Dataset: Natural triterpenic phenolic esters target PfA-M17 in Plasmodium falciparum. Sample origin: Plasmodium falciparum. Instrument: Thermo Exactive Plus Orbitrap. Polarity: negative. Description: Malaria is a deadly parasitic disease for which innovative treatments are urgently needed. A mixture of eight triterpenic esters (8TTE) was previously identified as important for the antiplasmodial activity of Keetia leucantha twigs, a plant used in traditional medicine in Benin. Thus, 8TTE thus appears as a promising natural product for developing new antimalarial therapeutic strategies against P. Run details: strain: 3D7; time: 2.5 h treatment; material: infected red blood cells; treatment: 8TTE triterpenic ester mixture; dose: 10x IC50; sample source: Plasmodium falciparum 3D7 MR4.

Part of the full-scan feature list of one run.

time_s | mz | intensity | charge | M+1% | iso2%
1248 | 596.572 | 7.6e5 | 1 | 38 | -
1248 | 363.265 | 7.4e5 | - | - | -
1248 | 321.231 | 7.2e5 | - | - | -
1248 | 293.187 | 6.7e5 | - | - | -
1248 | 470.359 | 5.4e5 | - | - | -
1249 | 380.280 | 7.9e5 | 1 | 23 | -
1249 | 359.291 | 5.6e5 | - | - | -
1249 | 264.196 | 1.7e6 | 1 | 18 | -
1249 | 397.226 | 5.5e5 | - | - | -
1250 | 397.306 | 3.4e6 | 1 | 24 | -
1250 | 337.286 | 3.0e6 | 1 | 24 | -
1250 | 453.369 | 1.4e6 | - | - | -
1250 | 413.374 | 7.9e5 | 1 | 27 | -
1251 | 390.265 | 2.0e6 | 1 | 23 | -
1251 | 455.348 | 1.4e6 | 1 | 23 | -
1251 | 373.262 | 1.1e6 | 1 | 21 | 33
1251 | 414.285 | 8.3e5 | 1 | 26 | -
1251 | 417.321 | 5.5e5 | - | - | -
1252 | 359.254 | 4.4e6 | 1 | 19 | -
1252 | 481.327 | 2.6e6 | 1 | 28 | -
1252 | 445.306 | 1.5e6 | 1 | 25 | -
1252 | 457.283 | 8.1e5 | 1 | 23 | 29
1252 | 458.315 | 5.4e5 | - | - | -
1253 | 469.327 | 1.6e6 | 1 | 25 | -
1253 | 404.268 | 1.5e6 | 1 | 21 | 31
1253 | 404.304 | 1.1e6 | - | - | -
1253 | 368.327 | 8.3e5 | 1 | 23 | -
1253 | 456.343 | 7.0e5 | - | - | -
1254 | 412.270 | 4.1e6 | 1 | 25 | -
1254 | 407.327 | 2.1e6 | 1 | 25 | -
1254 | 451.317 | 1.6e6 | 1 | 26 | -
1254 | 470.367 | 5.7e5 | - | - | -
1254 | 345.247 | 7.5e5 | 1 | 33 | -
1255 | 453.333 | 3.0e6 | 1 | 26 | -
1255 | 482.359 | 7.5e5 | 1 | 30 | -
1256 | 258.207 | 1.8e6 | 1 | 16 | -
1257 | 477.315 | 2.9e6 | 1 | 24 | -
1257 | 429.332 | 2.7e6 | 1 | 23 | -
1257 | 342.264 | 2.6e6 | 1 | 21 | -
1257 | 407.267 | 1.9e6 | 1 | 20 | 27
1257 | 743.589 | 1.8e6 | 1 | 48 | -
1257 | 432.312 | 1.5e6 | - | - | -
1257 | 476.318 | 1.5e6 | - | - | -
1257 | 779.625 | 1.1e6 | 1 | 49 | -
1257 | 363.242 | 6.1e5 | - | - | -
1257 | 431.311 | 5.8e5 | - | - | -
1257 | 251.249 | 5.7e5 | - | - | -
1257 | 443.384 | 2.1e6 | 1 | 27 | -
1257 | 443.304 | 2.0e6 | 1 | 29 | 30
1257 | 810.527 | 1.6e6 | - | - | -
1258 | 334.238 | 3.2e6 | 1 | 20 | -
1258 | 430.280 | 2.7e6 | 1 | 25 | -
1258 | 656.521 | 1.6e6 | 1 | 38 | -
1258 | 357.275 | 1.5e6 | 1 | 20 | -
1258 | 483.379 | 1.4e6 | 1 | 28 | -
1258 | 692.557 | 5.8e5 | 1 | 41 | -
1259 | 346.240 | 3.5e6 | 1 | 18 | 9
1259 | 435.285 | 8.5e5 | 1 | 30 | 50
1259 | 262.181 | 6.3e5 | - | - | -
1260 | 390.247 | 3.5e6 | 1 | 13 | 16
1260 | 389.251 | 1.7e6 | 1 | 19 | 27
1260 | 713.578 | 9.1e5 | 1 | 41 | -
1260 | 569.452 | 7.3e5 | 1 | 31 | -
1260 | 250.144 | 6.7e5 | - | - | -
1260 | 343.259 | 2.2e6 | 1 | 19 | -
1260 | 376.262 | 1.2e6 | - | - | -
1261 | 626.510 | 4.1e6 | 1 | 38 | 8
1261 | 568.432 | 1.2e6 | 1 | 35 | -
1261 | 761.579 | 9.1e5 | - | - | -
1261 | 499.374 | 8.1e5 | 1 | 28 | -
1262 | 269.223 | 1.2e6 | 1 | 17 | -
1262 | 325.184 | 1.5e6 | 1 | 19 | -
1262 | 324.254 | 6.9e5 | 1 | 21 | -
1263 | 461.322 | 6.7e5 | 1 | 25 | -
1263 | 512.442 | 6.0e5 | - | - | -
1263 | 414.333 | 5.2e5 | - | - | -
1263 | 432.384 | 2.1e6 | 1 | 31 | -
1263 | 357.311 | 1.8e6 | 1 | 23 | -
1263 | 417.332 | 1.0e6 | 1 | 20 | -
1263 | 492.405 | 5.3e5 | 1 | 31 | -
1264 | 399.358 | 1.4e6 | 1 | 25 | -
1264 | 405.311 | 5.9e5 | - | - | -
1265 | 465.332 | 4.8e6 | 1 | 29 | 4
1265 | 343.296 | 1.3e6 | 1 | 21 | -
1265 | 369.311 | 6.5e5 | - | - | -
1265 | 625.526 | 6.2e5 | 1 | 41 | -
1265 | 496.375 | 5.9e5 | 1 | 25 | -
1266 | 336.254 | 1.2e6 | 1 | 21 | -
1266 | 334.238 | 2.9e6 | 1 | 25 | -
1266 | 568.468 | 6.6e5 | 1 | 38 | -
1266 | 448.306 | 5.8e5 | 1 | 24 | -
1267 | 389.263 | 1.5e6 | 1 | 17 | -
1267 | 374.265 | 9.3e5 | - | - | -
1267 | 567.484 | 2.4e6 | 1 | 33 | -
1267 | 344.259 | 1.4e6 | 1 | 17 | 84
1267 | 621.531 | 1.1e6 | 1 | 43 | -
1267 | 319.215 | 7.6e5 | - | - | -
1267 | 388.267 | 7.4e5 | 1 | 17 | 35
1268 | 471.347 | 3.2e6 | 1 | 32 | -
1268 | 337.285 | 2.5e6 | 1 | 23 | -
1268 | 373.262 | 2.2e6 | - | - | -
1268 | 401.337 | 8.2e5 | 1 | 24 | -
1268 | 387.322 | 7.0e5 | - | - | -
1268 | 544.267 | 5.7e5 | 1 | 29 | -
1269 | 367.296 | 1.2e6 | 1 | 23 | -
1269 | 639.542 | 7.3e5 | 1 | 42 | -
1269 | 457.364 | 6.6e5 | 1 | 27 | -
1269 | 697.620 | 5.9e5 | 1 | 35 | -
1269 | 528.473 | 7.8e5 | 1 | 32 | -
1270 | 399.322 | 2.4e6 | 1 | 24 | -
1270 | 568.504 | 1.1e6 | 1 | 36 | -
1270 | 355.296 | 5.3e6 | 1 | 21 | -
1270 | 469.363 | 4.3e6 | 1 | 27 | 5
1270 | 384.275 | 2.8e6 | 1 | 22 | -
1270 | 475.391 | 2.4e6 | 1 | 24 | -
1270 | 391.273 | 2.0e6 | 1 | 22 | 32
1270 | 428.348 | 1.6e6 | 1 | 25 | -
1270 | 445.319 | 1.1e6 | 1 | 27 | 27
1270 | 297.243 | 7.3e5 | 1 | 20 | -
1270 | 519.398 | 7.0e5 | 1 | 30 | -
1270 | 380.280 | 5.6e5 | - | - | -
1270 | 474.395 | 5.3e5 | - | - | -
1271 | 425.301 | 4.8e6 | 1 | 25 | 4
1271 | 365.280 | 1.7e6 | 1 | 24 | -
1272 | 369.275 | 2.4e6 | 1 | 20 | -
1272 | 429.296 | 1.6e6 | 1 | 24 | 8
1272 | 332.224 | 7.3e5 | - | - | -
1273 | 485.358 | 9.8e5 | 1 | 30 | -
1273 | 405.252 | 5.2e5 | - | - | -
1274 | 263.165 | 5.1e6 | 1 | 18 | -
1274 | 486.390 | 1.7e6 | - | - | -
1274 | 468.332 | 6.9e5 | - | - | -
1274 | 311.222 | 6.3e5 | - | - | -
1274 | 430.280 | 2.0e6 | 1 | 24 | -
1274 | 443.384 | 1.4e6 | 1 | 29 | -
1274 | 428.337 | 6.7e5 | 1 | 26 | -
1275 | 376.262 | 3.3e6 | 1 | 21 | 37
1275 | 340.285 | 5.1e5 | - | - | -
1275 | 468.379 | 6.8e5 | 1 | 29 | -
1276 | 443.304 | 1.4e6 | 1 | 31 | 30
1276 | 399.358 | 1.1e6 | 1 | 25 | -
1276 | 672.187 | 1.0e6 | 1 | 42 | -
1276 | 808.511 | 9.1e5 | - | - | -
1276 | 377.280 | 7.9e5 | 1 | 25 | -
1277 | 469.331 | 3.6e6 | 1 | 32 | -
1277 | 393.312 | 8.6e5 | 1 | 26 | -
1277 | 630.176 | 6.8e5 | 1 | 36 | -
1277 | 644.192 | 5.4e5 | 1 | 47 | -
1277 | 487.393 | 5.2e5 | - | - | -
1278 | 790.124 | 6.9e5 | 1 | 39 | -
1278 | 465.333 | 3.6e6 | 1 | 28 | -
1279 | 337.205 | 8.8e5 | 1 | 17 | -
1279 | 411.358 | 8.5e5 | 1 | 27 | -
1279 | 368.280 | 7.3e5 | 1 | 22 | -
1279 | 470.359 | 6.7e5 | 1 | 26 | -
1280 | 319.227 | 3.0e6 | 1 | 20 | -
1280 | 399.286 | 1.7e6 | 1 | 23 | -
1281 | 471.347 | 3.4e6 | 1 | 32 | 4
1281 | 431.311 | 1.3e6 | 1 | 22 | 86
1281 | 404.304 | 1.2e6 | - | - | -
1281 | 407.268 | 7.4e5 | - | - | -
1282 | 427.316 | 1.4e6 | 1 | 27 | -
1282 | 334.239 | 1.2e6 | 1 | 14 | -
1282 | 428.348 | 1.1e6 | 1 | 23 | -
1282 | 426.305 | 5.5e5 | - | - | -
1283 | 647.394 | 4.0e6 | 1 | 44 | 10
1283 | 339.199 | 6.2e5 | - | - | -
1283 | 475.391 | 3.9e6 | 1 | 26 | 4
1283 | 474.395 | 1.0e6 | - | - | -
1283 | 373.262 | 7.7e5 | 1 | 26 | -
1283 | 519.398 | 7.4e5 | 1 | 23 | 19
1284 | 407.327 | 2.5e6 | 1 | 25 | -
1284 | 526.458 | 1.7e6 | 1 | 35 | -
1284 | 439.353 | 5.5e5 | 1 | 30 | -
1284 | 423.321 | 3.0e6 | 1 | 26 | -
1284 | 441.332 | 1.5e6 | 1 | 22 | -
1284 | 398.310 | 1.2e6 | - | - | -
1285 | 412.318 | 8.8e5 | 1 | 22 | -
1285 | 522.282 | 8.5e5 | 1 | 26 | -
1285 | 769.676 | 2.2e6 | 1 | 45 | 12
1285 | 495.343 | 1.2e6 | 1 | 28 | -
1285 | 297.243 | 5.9e5 | 1 | 19 | -
1287 | 469.436 | 2.0e6 | 1 | 31 | -
1287 | 492.405 | 1.4e6 | 1 | 35 | -
1287 | 483.272 | 9.6e5 | 1 | 20 | -
1287 | 401.337 | 8.2e5 | 1 | 27 | -
1287 | 445.327 | 7.9e5 | 1 | 21 | -
1287 | 401.301 | 3.2e6 | 1 | 23 | -
1287 | 443.348 | 2.9e6 | 1 | 27 | 4
1287 | 582.447 | 2.3e6 | 1 | 34 | 6
1287 | 418.291 | 1.2e6 | 1 | 12 | -
1287 | 473.322 | 8.3e5 | 1 | 27 | -
1289 | 617.383 | 3.6e6 | 1 | 41 | 10
1289 | 611.535 | 1.3e6 | 1 | 40 | -
1289 | 415.305 | 7.9e5 | - | - | -
1289 | 471.379 | 2.7e6 | 1 | 28 | 5
1289 | 339.301 | 7.1e5 | 1 | 20 | -
1289 | 324.254 | 6.1e5 | 1 | 23 | -
1290 | 317.250 | 1.2e6 | 1 | 16 | -
1290 | 386.291 | 8.5e5 | 1 | 26 | -
